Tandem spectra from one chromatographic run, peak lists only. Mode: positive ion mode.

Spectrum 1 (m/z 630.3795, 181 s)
**Top (over 50%)** 630.3787 / 531.2719
**High (15 to 50%)** 100.1124
**Mid (4 to 15%)** 119.0849 / 397.1983
**Low (up to 4%)** 263.1259 / 133.0643 / 411.1850 / 307.1181

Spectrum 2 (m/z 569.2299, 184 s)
**Top (over 50%)** 569.2281
**Mid (4 to 15%)** 534.4445 / 509.1951 / 405.2623 / 534.4703 / 509.3304 / 319.2240 / 465.2420
**Low (up to 4%)** 516.4485 / 279.2155

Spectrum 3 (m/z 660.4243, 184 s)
**Top (over 50%)** 660.4233
**Mid (4 to 15%)** 88.1127 / 643.4764 / 483.3600
**Low (up to 4%)** 625.4759 / 554.2625 / 455.3674 / 316.1805 / 643.3564 / 367.2862

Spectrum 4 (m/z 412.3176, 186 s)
**Top (over 50%)** 352.3103
**High (15 to 50%)** 275.2579 / 412.3210
**Mid (4 to 15%)** 351.3072 / 377.3429 / 100.1137 / 330.2513 / 88.1137 / 395.2838 / 395.3883

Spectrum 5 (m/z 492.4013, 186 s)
**Top (over 50%)** 475.2988 / 363.1729 / 419.2354 / 492.3951
**High (15 to 50%)** 307.1122 / 102.1272 / 251.0448
**Mid (4 to 15%)** 383.0290 / 411.0961 / 397.0765

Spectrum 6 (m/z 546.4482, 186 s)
**Top (over 50%)** 487.2736
**High (15 to 50%)** 322.2440 / 529.4148 / 341.2971 / 529.4338 / 321.2416 / 486.2671
**Mid (4 to 15%)** 104.1073 / 403.2284 / 331.2605

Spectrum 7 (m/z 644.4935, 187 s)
**Top (over 50%)** 644.4857
**High (15 to 50%)** 459.2823
**Mid (4 to 15%)** 177.1163
**Low (up to 4%)** 133.0854 / 627.3887 / 627.4608 / 609.4537 / 397.2114 / 371.2160 / 567.3396

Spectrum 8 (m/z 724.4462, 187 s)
**Top (over 50%)** 724.4389
**High (15 to 50%)** 665.3813
**Mid (4 to 15%)** 541.3892 / 88.1125
**Low (up to 4%)** 623.4772 / 367.2725 / 440.3093 / 664.5208 / 664.4984 / 683.4774

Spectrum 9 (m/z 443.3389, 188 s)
**Top (over 50%)** 323.2258
**High (15 to 50%)** 383.2505
**Mid (4 to 15%)** 309.2102 / 443.3351 / 383.2845

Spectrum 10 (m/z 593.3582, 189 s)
**Top (over 50%)** 593.3597
**High (15 to 50%)** 363.1724 / 419.2335
**Mid (4 to 15%)** 475.3022 / 576.4701 / 307.1103 / 558.4611 / 279.2325
**Low (up to 4%)** 575.4584 / 251.0444

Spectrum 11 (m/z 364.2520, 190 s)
**Top (over 50%)** 329.2964 / 347.3050 / 323.2260
**Mid (4 to 15%)** 255.2596 / 327.2895 / 328.2909 / 254.2548 / 273.2697

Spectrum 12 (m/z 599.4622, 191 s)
**Top (over 50%)** 599.4598
**High (15 to 50%)** 220.1772 / 219.1744 / 221.1801
**Mid (4 to 15%)** 582.3785
**Low (up to 4%)** 546.4964

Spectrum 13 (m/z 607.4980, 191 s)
**Top (over 50%)** 323.2250 / 607.4946
**Mid (4 to 15%)** 431.3890
**Low (up to 4%)** 341.2340 / 165.0900

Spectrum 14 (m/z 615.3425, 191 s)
**Top (over 50%)** 615.3399
**Mid (4 to 15%)** 580.5017 / 598.5143 / 318.2736 / 281.2480 / 282.2505 / 317.2678
**Low (up to 4%)** 497.2818 / 562.4945 / 300.2614

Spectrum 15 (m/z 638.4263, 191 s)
**Top (over 50%)** 638.4239
**High (15 to 50%)** 59.0632
**Mid (4 to 15%)** 621.3168
**Low (up to 4%)** 621.2968 / 526.1797 / 553.2551 / 582.2376 / 603.4950 / 582.2550 / 593.3540

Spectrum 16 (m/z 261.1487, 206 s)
**Top (over 50%)** 98.9740
**High (15 to 50%)** 141.0053 / 220.0656 / 201.0605 / 160.0362 / 158.9950 / 140.0014 / 99.9789 / 156.9764 / 160.0030

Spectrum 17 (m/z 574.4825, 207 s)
**Top (over 50%)** 557.4543 / 574.4754
**High (15 to 50%)** 277.2182 / 279.2296
**Mid (4 to 15%)** 521.4346 / 539.4343 / 473.3568 / 539.4589 / 487.3757 / 455.3663

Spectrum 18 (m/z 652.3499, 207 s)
**Top (over 50%)** 652.3470
**Mid (4 to 15%)** 88.1121 / 261.1134
**Low (up to 4%)** 635.2950 / 635.3983 / 592.1993 / 548.1790 / 262.1066 / 262.1918 / 413.2496

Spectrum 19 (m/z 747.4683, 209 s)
**Top (over 50%)** 618.3183 / 747.4694
**High (15 to 50%)** 506.1905 / 562.2527 / 674.3844 / 730.4329
**Mid (4 to 15%)** 276.0961 / 177.0897 / 438.1978 / 400.1472

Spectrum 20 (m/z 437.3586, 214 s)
**Top (over 50%)** 392.2861 / 149.0227
**High (15 to 50%)** 150.0249 / 167.0305
**Mid (4 to 15%)** 391.2891 / 280.1603 / 88.1124 / 419.3555 / 168.0346 / 279.1564

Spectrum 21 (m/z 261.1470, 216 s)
**Top (over 50%)** 98.9762
**High (15 to 50%)** 159.9957 / 201.0642 / 158.9952 / 220.0874 / 141.0047 / 99.9776 / 177.0652 / 200.0507 / 159.0374

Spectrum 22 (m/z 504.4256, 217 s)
**Top (over 50%)** 428.3634 / 504.4269
**High (15 to 50%)** 446.3708
**Mid (4 to 15%)** 391.2791 / 88.1122 / 149.0241 / 327.2543 / 279.1592 / 164.0897 / 133.0635

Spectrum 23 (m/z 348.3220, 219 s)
**Top (over 50%)** 348.3253
**High (15 to 50%)** 331.0025
**Mid (4 to 15%)** 98.9853 / 252.9969 / 113.0593 / 86.0973
**Low (up to 4%)** 112.0758 / 313.2315 / 254.9974 / 306.1900

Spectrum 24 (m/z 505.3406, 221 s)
**Top (over 50%)** 59.0632
**High (15 to 50%)** 115.0861 / 447.3651 / 149.0212 / 338.2179 / 391.2767
**Mid (4 to 15%)** 261.9715 / 133.0818 / 133.0557 / 470.3620

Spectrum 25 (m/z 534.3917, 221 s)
**Top (over 50%)** 534.3918
**High (15 to 50%)** 88.1127
**Mid (4 to 15%)** 397.0452 / 439.1282 / 143.1161
**Low (up to 4%)** 427.0958 / 413.2671 / 355.2761 / 474.3098 / 144.1533

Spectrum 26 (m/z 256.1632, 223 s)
**Top (over 50%)** 163.0745 / 239.1443 / 256.1668
**High (15 to 50%)** 127.0870 / 105.0349 / 239.1254 / 113.9516
**Mid (4 to 15%)** 169.1028 / 84.0814 / 214.1553

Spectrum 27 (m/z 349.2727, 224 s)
**Top (over 50%)** 349.2682
**Mid (4 to 15%)** 332.0025
**Low (up to 4%)** 332.2787 / 244.8816 / 331.9592 / 149.0281 / 262.1492 / 248.0901 / 223.1160

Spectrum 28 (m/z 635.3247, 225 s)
**Top (over 50%)** 635.3255
**High (15 to 50%)** 579.2527
**Mid (4 to 15%)** 573.2087 / 467.1285 / 245.1396 / 219.1743
**Low (up to 4%)** 523.2022 / 523.1831 / 515.2626 / 467.1599

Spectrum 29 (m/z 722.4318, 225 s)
**Top (over 50%)** 722.4344 / 413.2607
**High (15 to 50%)** 413.2784 / 659.4290 / 705.2221 / 88.1115 / 705.4556 / 637.3936 / 391.2805 / 662.4043

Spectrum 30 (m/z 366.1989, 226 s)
**Top (over 50%)** 279.0916
**High (15 to 50%)** 88.1134 / 366.1988
**Mid (4 to 15%)** 201.0432 / 349.2922 / 223.1059
**Low (up to 4%)** 282.1879 / 331.2643

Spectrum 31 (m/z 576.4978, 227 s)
**Top (over 50%)** 559.4681 / 576.4942
**High (15 to 50%)** 279.2307
**Mid (4 to 15%)** 541.4559 / 523.4474

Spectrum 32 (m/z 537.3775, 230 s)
**Top (over 50%)** 385.2912 / 537.3820 / 403.3026
**Mid (4 to 15%)** 129.0536 / 504.1105 / 239.2362 / 147.0645 / 88.1118 / 519.3766 / 493.1824

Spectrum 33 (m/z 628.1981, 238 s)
**Top (over 50%)** 371.0996 / 355.0700 / 628.1904
**High (15 to 50%)** 445.1175 / 223.0627 / 281.0508 / 341.0183 / 266.9996 / 429.0847
**Mid (4 to 15%)** 611.2924

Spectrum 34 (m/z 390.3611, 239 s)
**Top (over 50%)** 373.3102 / 303.1780 / 133.0860 / 177.1137
**High (15 to 50%)** 88.1144 / 373.1774 / 329.3036 / 197.2208 / 129.0555 / 355.2928

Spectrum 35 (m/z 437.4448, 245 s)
**Top (over 50%)** 392.2856 / 149.0225 / 88.1130
**High (15 to 50%)** 437.4427 / 150.0255
**Mid (4 to 15%)** 280.1616 / 350.3419 / 168.0371 / 402.3413 / 167.0338

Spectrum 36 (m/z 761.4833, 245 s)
**Top (over 50%)** 761.4845 / 219.1743
**Mid (4 to 15%)** 744.4564 / 179.1060 / 688.3944

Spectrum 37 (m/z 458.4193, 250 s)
**Top (over 50%)** 88.1133 / 458.4191
**High (15 to 50%)** 398.2942
**Mid (4 to 15%)** 416.3141
**Low (up to 4%)** 155.0330

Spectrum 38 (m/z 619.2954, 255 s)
**Top (over 50%)** 619.2916
**Mid (4 to 15%)** 589.2808
**Low (up to 4%)** 563.2326 / 533.2195 / 117.0105 / 361.1575 / 417.2185 / 507.1618 / 407.1212 / 463.1767

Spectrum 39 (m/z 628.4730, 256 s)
**Top (over 50%)** 628.4766
**High (15 to 50%)** 177.0908
**Mid (4 to 15%)** 611.4267 / 415.2326
**Low (up to 4%)** 238.1580 / 133.0634 / 119.0856 / 414.2634 / 413.2617 / 593.4687

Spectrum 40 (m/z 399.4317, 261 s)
**Top (over 50%)** 88.1127
**High (15 to 50%)** 299.1624 / 199.0740 / 399.4314
**Mid (4 to 15%)** 382.3658 / 381.3111
**Low (up to 4%)** 296.3003 / 101.0967

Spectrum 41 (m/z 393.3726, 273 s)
**Top (over 50%)** 149.0229 / 150.0264 / 151.0282
**High (15 to 50%)** 393.3736
**Mid (4 to 15%)** 109.1022 / 168.0368 / 169.0410 / 167.0330 / 281.1637 / 280.1618

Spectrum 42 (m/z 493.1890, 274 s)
**Top (over 50%)** 493.1877
**High (15 to 50%)** 102.1284 / 223.0504
**Mid (4 to 15%)** 103.1327 / 287.0282 / 159.0792
**Low (up to 4%)** 335.1689 / 241.0614 / 476.2985 / 305.0334

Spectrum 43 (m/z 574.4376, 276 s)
**Top (over 50%)** 574.4399
**High (15 to 50%)** 102.1284
**Mid (4 to 15%)** 557.4576 / 557.3306
**Low (up to 4%)** 473.3645 / 501.2570 / 501.2816 / 521.4325 / 329.1885 / 557.2988

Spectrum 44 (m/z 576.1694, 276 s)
**Top (over 50%)** 576.1686 / 520.1042 / 479.0794
**High (15 to 50%)** 559.4728 / 463.0460
**Mid (4 to 15%)** 541.4608 / 279.2308 / 88.1124 / 315.0509 / 559.3571

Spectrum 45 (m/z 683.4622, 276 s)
**Top (over 50%)** 623.3162
**High (15 to 50%)** 622.3132 / 567.2516
**Mid (4 to 15%)** 511.1892 / 624.4348 / 510.1855 / 500.4426 / 566.2467 / 621.3098

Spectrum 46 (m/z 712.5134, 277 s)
**Top (over 50%)** 712.5115
**High (15 to 50%)** 88.1121 / 694.3594 / 621.3071
**Mid (4 to 15%)** 89.1154
**Low (up to 4%)** 644.3112 / 643.2840 / 643.2964 / 627.4213 / 509.1842

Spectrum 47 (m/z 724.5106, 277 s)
**Top (over 50%)** 683.2283 / 102.1277 / 623.3143
**High (15 to 50%)** 103.1307 / 184.0725
**Mid (4 to 15%)** 622.3094 / 621.3072
**Low (up to 4%)** 103.0862 / 722.1066 / 667.2123

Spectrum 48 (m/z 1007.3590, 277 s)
**Top (over 50%)** 1007.3537
**High (15 to 50%)** 895.2314 / 951.2974
**Mid (4 to 15%)** 643.2742 / 638.3261
**Low (up to 4%)** 644.2894 / 387.4008 / 622.3151 / 386.3947 / 945.2550

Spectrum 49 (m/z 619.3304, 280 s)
**Top (over 50%)** 431.1417

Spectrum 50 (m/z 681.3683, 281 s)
**Top (over 50%)** 621.3068
**High (15 to 50%)** 565.2452 / 509.1829 / 335.1769
**Mid (4 to 15%)** 453.1217 / 681.3719 / 279.1140 / 271.2052 / 223.0515
**Low (up to 4%)** 622.3172

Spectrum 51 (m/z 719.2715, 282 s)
**Top (over 50%)** 719.2763
**High (15 to 50%)** 184.0727
**Mid (4 to 15%)** 701.5566
**Low (up to 4%)** 99.0927 / 659.2504

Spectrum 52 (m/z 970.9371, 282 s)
**Top (over 50%)** 350.3416 / 621.3078
**High (15 to 50%)** 970.9345 / 638.3340
**Mid (4 to 15%)** 683.2339 / 643.2843 / 950.4263 / 565.2590
**Low (up to 4%)** 683.2052 / 660.8812

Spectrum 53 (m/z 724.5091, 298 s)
**Top (over 50%)** 724.5107 / 683.2249
**High (15 to 50%)** 102.1280
**Mid (4 to 15%)** 625.4109 / 103.1341 / 88.1143 / 100.1138 / 184.0729
**Low (up to 4%)** 104.0819 / 104.1085

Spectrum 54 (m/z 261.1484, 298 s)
**Top (over 50%)** 98.9747 / 160.0357
**High (15 to 50%)** 141.0100 / 202.0245 / 99.9778 / 201.0579 / 220.0512 / 220.0910 / 219.0516 / 140.0054

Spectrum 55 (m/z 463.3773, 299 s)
**Top (over 50%)** 463.3723
**High (15 to 50%)** 445.3615
**Mid (4 to 15%)** 446.1137 / 403.3564 / 427.3661 / 342.0222 / 421.3517 / 177.0854
**Low (up to 4%)** 445.3849 / 428.3058

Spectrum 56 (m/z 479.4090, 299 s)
**Top (over 50%)** 88.1130
**High (15 to 50%)** 89.1161

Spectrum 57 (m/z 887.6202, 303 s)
**Top (over 50%)** 887.6163
**High (15 to 50%)** 697.5182
**Mid (4 to 15%)** 698.5311 / 699.5451 / 88.1149
**Low (up to 4%)** 713.5026 / 698.5023 / 870.5581 / 870.5831 / 455.3081

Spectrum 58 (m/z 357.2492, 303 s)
**Top (over 50%)** 357.2499
**High (15 to 50%)** 348.2483 / 162.9456 / 340.3284 / 222.0203 / 236.2395
**Mid (4 to 15%)** 118.9207 / 340.3570 / 264.2713 / 294.2072

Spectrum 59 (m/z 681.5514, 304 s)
**Top (over 50%)** 681.5499
**High (15 to 50%)** 622.4758 / 498.4857
**Mid (4 to 15%)** 621.3121
**Low (up to 4%)** 509.1814 / 474.4673 / 468.4674 / 565.2545 / 492.4732 / 622.3415

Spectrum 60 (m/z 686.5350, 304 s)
**Top (over 50%)** 675.5434
**High (15 to 50%)** 638.4504 / 184.0734 / 686.5279 / 514.4561

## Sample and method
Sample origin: Homo sapiens
Run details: treatment: rest; method: reversed-phase LC-MS, positive mode, QTOF; clinical group: healthy control; material: plasma
Project: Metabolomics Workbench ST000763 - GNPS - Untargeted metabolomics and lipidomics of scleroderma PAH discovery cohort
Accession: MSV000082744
